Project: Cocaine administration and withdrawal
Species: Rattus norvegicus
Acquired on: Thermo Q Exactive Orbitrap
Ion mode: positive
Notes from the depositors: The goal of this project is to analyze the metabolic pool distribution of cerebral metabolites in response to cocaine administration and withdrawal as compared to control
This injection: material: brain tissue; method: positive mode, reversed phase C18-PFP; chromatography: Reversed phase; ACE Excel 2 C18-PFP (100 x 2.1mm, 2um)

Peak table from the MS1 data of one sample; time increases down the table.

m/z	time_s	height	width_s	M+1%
598.6	284	3.6e4	4	-
515.2	284	3.2e4	4	-
527.5	284	1.4e5	3	-
626.1	284	1.1e5	2	-
528.5	284	8.5e4	2	-
634.8	284	8.4e4	2	26
242.2	284	7.8e4	2	-
631.3	284	7.6e4	2	-
529.2	284	6.9e4	3	-
627.9	284	6.4e4	2	-
521.8	284	6.1e4	3	-
793.5	284	5.7e4	2	-
316.2	284	5.3e4	2	-
619.0	284	4.7e4	2	38
783.2	284	4.6e4	2	46
518.9	284	3.7e4	2	-
531.9	284	3.5e4	5	-
525.6	284	3.2e4	4	-
536.0	285	1.0e5	3	52
525.0	285	6.9e4	3	52
188.1	285	6.3e4	2	-
624.5	285	5.7e4	2	56
260.1	285	5.6e4	2	-
534.8	285	1.3e5	3	-
535.8	285	1.2e5	3	44
640.0	285	1.0e5	2	43
543.9	285	9.7e4	2	30
539.6	285	8.1e4	3	31
648.9	285	7.9e4	2	-
240.2	285	7.4e4	3	-
633.4	285	6.8e4	3	-
804.3	285	6.4e4	2	44
532.9	285	6.4e4	4	-
645.4	285	5.1e4	3	-
657.5	285	4.9e4	3	-
636.6	285	4.9e4	3	-
268.4	285	4.9e4	2	-
533.8	285	4.6e4	3	-
540.9	285	4.5e4	2	-
548.3	285	4.4e4	3	-
243.3	285	4.0e4	2	-
245.2	285	4.0e4	3	-
189.1	285	3.1e4	18	-
664.6	285	1.1e5	3	59
655.9	285	1.1e5	2	54
244.2	285	9.4e4	2	-
547.3	285	6.2e4	3	-
268.1	285	4.5e4	3	-
537.7	285	4.5e4	2	-
546.7	285	4.0e4	3	-
643.4	285	4.0e4	3	44
530.8	285	3.3e4	2	-
538.6	285	3.3e4	3	-
565.0	286	1.4e5	2	29
557.8	286	1.2e5	2	46
666.6	286	6.5e4	2	-
561.4	286	6.4e4	2	50
555.9	286	6.1e4	2	-
95.6	286	5.9e4	4	-
554.0	286	5.8e4	2	-
551.2	286	5.6e4	2	-
654.3	286	5.4e4	2	-
661.2	286	4.4e4	2	45
670.1	286	4.1e4	2	-
552.7	286	3.9e4	2	-
283.1	286	3.5e4	14	-
545.6	286	3.3e4	2	-
663.2	286	3.3e4	2	-
564.2	286	1.4e5	2	-
572.7	286	1.1e5	2	-
571.7	286	9.4e4	2	-
682.3	286	8.7e4	2	35
379.2	286	7.1e4	3	28
691.2	286	6.8e4	2	-
568.7	286	5.4e4	2	-
272.1	286	4.9e4	2	-
401.4	286	4.8e4	2	-
576.7	286	4.2e4	3	-
684.2	286	3.9e4	2	56
675.3	286	3.9e4	2	-
563.1	286	3.8e4	3	-
569.6	286	3.7e4	4	-
570.8	286	3.7e4	2	-
554.9	286	3.4e4	2	-
566.6	286	3.3e4	3	-
678.6	286	3.1e4	2	-
579.8	287	6.2e4	3	-
426.0	287	4.0e4	3	-
687.5	287	3.6e4	3	-
575.4	287	3.6e4	2	-
586.3	287	7.2e4	2	61
580.5	287	5.9e4	2	37
579.0	287	5.6e4	4	-
699.7	287	4.0e4	2	-
595.3	287	3.8e4	4	-
505.7	287	3.6e4	2	-
576.1	287	3.3e4	4	-
155.1	288	5.1e4	76	-
282.3	288	4.1e4	5	-
608.3	288	3.8e4	2	-
601.7	288	3.6e4	3	-
338.0	288	5.8e4	2	-
598.4	288	3.2e4	2	-
537.8	288	3.2e4	1	-
358.3	288	3.4e4	4	-
244.2	289	1.1e5	2	-
204.2	289	8.3e4	5	-
409.1	289	6.7e4	3	38
208.2	289	3.5e4	5	-
187.0	291	9.9e4	44	-
207.1	291	8.2e4	3	-
95.7	291	6.2e4	3	-
194.9	291	4.7e4	6	-
318.1	291	3.9e4	3	-
303.3	291	3.4e4	3	-
206.2	291	6.9e4	10	-
242.1	292	6.4e4	2	-
398.0	292	5.4e4	5	-
348.2	292	4.1e4	4	-
214.2	292	3.4e4	5	-
479.2	292	3.2e4	2	-
284.1	293	4.9e4	2	-
483.3	294	4.3e4	3	-
288.3	294	4.6e4	6	-
172.4	294	6.8e4	3	-
230.2	295	4.7e4	3	-
327.0	295	6.8e4	2	-
329.1	295	6.8e4	3	-
331.0	295	3.6e4	8	-
183.2	296	6.3e4	5	-
345.9	296	6.1e4	3	-
293.1	296	6.0e4	5	-
310.3	296	4.9e4	4	-
454.2	296	3.3e4	4	-
585.4	296	3.1e4	5	-
433.2	296	3.1e4	2	-
253.2	296	9.8e4	3	-
376.0	296	4.7e4	2	-
292.2	296	4.4e4	2	-
406.3	296	3.3e4	3	-
414.3	296	3.2e4	4	-
270.1	297	1.0e5	3	-
262.9	297	8.7e4	3	-
293.5	297	7.3e4	5	-
354.1	297	3.4e4	3	-
415.3	297	6.9e4	2	39
275.0	297	3.6e4	7	-
244.1	297	7.7e4	2	-
505.8	298	7.5e4	3	-
272.1	298	5.2e4	4	-
268.1	298	6.5e4	3	-
208.3	298	5.4e4	2	-
500.2	298	3.4e4	4	50
95.6	299	6.0e4	17	-
194.4	299	5.2e4	4	-
505.4	299	4.6e4	5	-
201.0	300	8.1e4	6	-
238.1	300	3.2e4	6	-
498.1	300	1.3e5	2	25
248.0	300	9.3e4	3	-
473.4	300	8.1e4	2	-
451.2	300	7.4e4	2	41
467.4	300	6.4e4	3	-
343.2	300	5.8e4	3	-
231.2	300	5.6e4	8	-
338.2	300	4.3e4	3	-
350.2	300	4.3e4	4	-
394.2	300	3.3e4	4	-
250.1	301	6.6e4	2	-
462.1	301	3.7e4	4	-
304.1	301	6.2e4	2	-
293.1	301	3.2e4	2	-
232.1	302	1.0e5	2	-
263.9	302	7.1e4	2	-
215.2	302	5.4e4	3	-
269.1	302	4.8e4	4	-
214.2	302	3.2e4	3	-
326.5	302	1.2e5	2	29
254.1	303	1.0e5	3	-
288.1	303	6.4e4	2	-
258.1	303	6.2e4	2	-
221.2	303	5.2e4	5	-
237.2	303	4.4e4	8	-
283.1	303	4.4e4	10	-
286.2	303	3.9e4	24	-
241.2	303	3.3e4	15	-
299.3	303	8.6e4	5	-
294.2	303	7.1e4	2	-
332.2	303	5.8e4	7	-
293.4	303	4.1e4	4	-
287.2	303	3.2e4	6	-
195.1	303	6.4e4	9	-
395.2	303	3.2e4	31	-
271.2	304	9.7e4	3	-
248.1	304	8.8e4	2	-
598.8	304	5.7e4	2	47
446.9	304	4.6e4	3	-
469.3	304	3.9e4	2	-
448.0	304	3.6e4	3	-
335.2	304	1.3e5	3	25
233.3	304	8.0e4	2	-
239.2	304	7.9e4	3	-
216.2	304	7.3e4	12	-
295.1	304	5.5e4	3	-
563.5	304	4.3e4	4	-
402.4	305	3.4e4	2	-
251.1	305	8.7e4	4	-
389.1	305	8.6e4	2	-
339.3	305	7.9e4	2	-
391.2	305	4.5e4	3	-
390.3	305	4.2e4	3	-
373.3	305	4.1e4	5	-
196.8	306	1.3e5	29	-
525.3	306	4.7e4	3	-
284.1	306	1.4e5	2	32
519.9	306	8.8e4	3	28
267.2	307	1.3e5	2	-
454.0	307	7.5e4	3	44
302.1	307	5.8e4	3	-
459.3	307	5.6e4	2	-
400.4	307	4.7e4	2	-
503.0	307	4.0e4	6	-
309.2	307	3.5e4	12	-
519.4	307	3.3e4	7	-
325.2	307	1.1e5	2	21
570.2	307	1.1e5	2	37
261.4	307	9.0e4	2	-
426.3	307	6.7e4	2	-
545.5	307	5.5e4	3	-
341.3	307	5.1e4	3	-
538.1	307	3.3e4	10	-
244.1	307	1.1e5	3	-
539.3	307	4.4e4	3	-
277.2	308	1.2e5	3	-
228.4	308	9.2e4	2	-
243.1	309	7.4e4	3	-
616.3	309	3.6e4	5	-
351.3	309	3.4e4	2	-
96.2	309	9.6e4	2	-
225.2	309	7.4e4	2	22
353.5	309	5.3e4	2	-
259.1	309	3.6e4	9	-
344.1	310	6.3e4	3	-
265.1	310	5.7e4	3	-
428.4	310	5.4e4	2	-
276.1	310	4.5e4	7	-
327.3	310	4.4e4	5	-
345.4	310	4.1e4	4	-
595.4	310	3.7e4	6	-
647.1	310	1.3e5	2	42
383.2	310	6.8e4	2	-
377.4	310	5.5e4	2	-
669.2	310	5.3e4	2	47
456.0	310	3.6e4	3	-
382.1	310	4.1e4	4	-
598.3	310	3.9e4	2	-
466.2	311	5.1e4	3	-
297.2	311	8.2e4	2	-
296.1	311	7.3e4	2	-
320.1	311	6.1e4	2	-
482.2	311	4.5e4	1	-
626.2	311	3.6e4	4	-
298.2	311	3.4e4	16	-
471.3	311	3.2e4	4	-
294.1	312	9.0e4	3	-
236.2	312	7.4e4	4	-
105.1	312	6.5e4	18	-
376.2	312	6.3e4	3	-
617.5	312	4.4e4	4	-
608.4	312	4.1e4	7	-
387.3	312	3.3e4	5	-
642.2	312	1.1e5	2	50
611.5	312	5.1e4	3	-
534.1	312	5.1e4	2	-
341.3	312	3.9e4	3	-
608.1	312	3.7e4	5	-
431.4	312	3.5e4	1	-
526.1	312	3.5e4	3	50
618.3	312	3.5e4	4	-
233.2	312	3.2e4	15	-
249.2	312	5.8e4	6	-
457.4	312	3.9e4	2	-
535.3	312	3.3e4	5	-
605.7	312	3.3e4	3	-
88.2	313	3.0e4	18	-
360.1	314	9.5e4	2	-
423.1	314	5.9e4	6	44
365.2	314	5.1e4	2	-
269.0	314	4.9e4	22	-
314.2	314	1.0e5	3	36
319.3	314	4.2e4	3	-
337.3	315	8.3e4	2	-
551.4	315	3.2e4	6	-
96.1	315	9.9e4	6	-
329.2	315	9.5e4	3	-
268.2	315	6.5e4	2	-
278.5	315	6.5e4	4	-
296.0	315	5.6e4	4	-
281.2	315	5.3e4	10	-
289.1	315	1.4e5	2	-
301.2	315	1.3e5	3	-
149.1	315	8.8e4	3	-
463.5	315	4.1e4	4	-
784.4	315	3.2e4	5	-
288.4	316	1.3e5	2	-
461.4	316	1.1e5	2	-
422.2	316	6.9e4	2	-
445.4	316	5.8e4	4	30
392.2	316	5.2e4	3	-
216.4	316	4.9e4	4	-
881.9	316	3.9e4	9	-
684.3	316	3.9e4	4	-
638.4	316	3.7e4	3	-
388.2	316	3.6e4	3	-
795.7	316	3.5e4	4	-
421.2	316	3.5e4	8	-
91.2	316	3.4e4	4	-
144.4	316	3.3e4	3	-
506.3	316	3.3e4	9	-
420.1	316	5.7e4	3	-
219.2	316	5.1e4	2	-
429.3	316	5.0e4	2	-
646.3	316	4.4e4	3	-
607.9	316	4.4e4	2	-
645.4	316	3.5e4	4	-
271.3	317	7.1e4	2	-
255.1	317	6.4e4	2	-
273.1	317	5.9e4	7	-
783.7	317	5.1e4	3	-
191.2	317	4.7e4	2	-
274.2	317	4.7e4	8	-
579.0	317	4.3e4	2	-
892.9	317	4.3e4	5	-
537.1	317	3.0e4	14	-
338.0	317	5.8e4	2	-
558.5	317	3.6e4	2	-
521.2	317	3.2e4	11	-
538.3	317	4.5e4	2	-
399.2	318	6.7e4	2	-
200.2	318	5.7e4	3	-
340.2	319	6.8e4	2	35
522.7	319	7.0e4	2	-
345.3	319	5.6e4	3	-
264.2	319	4.5e4	6	-
310.2	319	4.5e4	3	-
401.8	319	4.1e4	3	-
622.3	319	3.3e4	8	-
528.2	319	3.1e4	8	-
904.8	319	3.0e4	6	-
371.3	320	5.2e4	3	-
308.2	320	4.7e4	5	-
396.3	320	3.6e4	4	-
535.9	320	3.3e4	5	-
577.5	320	3.3e4	6	-
206.2	320	1.5e5	3	-
252.2	320	1.4e5	2	-
718.3	320	6.2e4	2	53
253.2	320	4.5e4	3	-
905.9	320	3.7e4	14	-
906.9	320	3.5e4	6	85
257.0	321	8.6e4	3	-
550.7	321	1.3e5	2	43
606.3	321	4.6e4	7	-
467.3	321	3.5e4	6	-
664.5	321	3.4e4	5	-
101.2	322	1.2e5	18	-
295.2	322	6.5e4	4	-
662.3	322	6.1e4	2	59
291.2	322	5.3e4	5	-
309.3	322	5.3e4	2	-
293.2	322	4.7e4	7	-
287.1	322	4.5e4	3	-
620.3	322	4.1e4	5	-
611.3	322	3.3e4	9	-
585.3	322	3.3e4	3	-
532.4	322	3.2e4	5	-
312.2	322	6.4e4	3	-
576.5	322	4.6e4	3	-
488.3	322	4.0e4	3	-
405.4	322	3.8e4	4	-
303.2	322	3.2e4	7	-
356.2	322	3.1e4	2	-
637.5	323	8.7e4	2	-
96.1	323	5.3e4	4	-
400.3	323	5.0e4	3	-
500.2	323	1.2e5	2	51
564.3	323	9.0e4	3	30
522.2	323	6.8e4	3	-
245.2	323	4.7e4	3	-
549.1	323	4.7e4	3	-
439.6	323	3.5e4	4	-
533.5	323	1.1e5	3	-
236.3	323	8.5e4	3	-
497.2	323	7.6e4	2	-
244.2	323	5.8e4	3	-
548.1	323	5.6e4	4	-
535.3	323	4.3e4	3	-
498.3	323	4.2e4	4	-
931.9	323	3.5e4	2	-
342.2	323	3.5e4	5	-
